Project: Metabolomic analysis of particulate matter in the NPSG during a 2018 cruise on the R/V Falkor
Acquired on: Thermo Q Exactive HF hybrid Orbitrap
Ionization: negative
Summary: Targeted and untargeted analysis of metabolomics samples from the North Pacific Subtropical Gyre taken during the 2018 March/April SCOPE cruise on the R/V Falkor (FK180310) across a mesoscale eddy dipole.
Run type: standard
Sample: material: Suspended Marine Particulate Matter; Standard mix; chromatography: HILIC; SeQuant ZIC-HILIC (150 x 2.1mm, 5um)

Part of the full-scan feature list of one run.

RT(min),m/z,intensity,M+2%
14.86,85.028,1.1e5,-
14.86,129.091,9.6e4,-
14.86,96.976,9.6e4,-
14.88,160.051,2.2e5,-
14.91,61.017,2.9e5,-
14.91,202.073,2.1e5,-
14.91,128.071,1.4e5,-
14.91,210.078,1.3e5,-
14.91,61.010,1.2e5,-
14.91,112.039,9.5e4,-
14.91,117.003,7.6e4,-
14.91,158.007,7.3e4,-
14.92,61.027,2.6e5,-
14.94,60.974,1.5e5,-
14.95,134.985,1.2e5,-
14.95,76.997,1.1e5,-
14.97,97.040,2.1e5,-
14.97,187.145,1.7e5,-
14.97,99.019,1.2e5,-
14.97,213.073,1.1e5,-
14.98,310.898,1.4e5,-
14.98,249.146,1.3e5,-
14.98,194.969,8.8e4,-
14.98,191.019,7.1e4,-
15.00,61.027,2.7e5,-
15.00,116.927,2.3e5,-
15.00,135.970,1.0e5,-
15.03,312.397,1.2e5,-
15.03,166.061,8.3e4,-
15.03,150.030,7.2e4,-
15.04,125.899,9.2e4,-
15.04,101.034,7.9e4,-
15.06,227.327,1.7e5,-
15.07,60.967,4.4e5,-
15.07,60.974,1.7e5,-
15.07,111.019,1.2e5,-
15.07,256.947,9.6e4,-
15.07,85.028,9.3e4,-
15.07,220.938,7.0e4,-
15.09,249.970,1.3e5,-
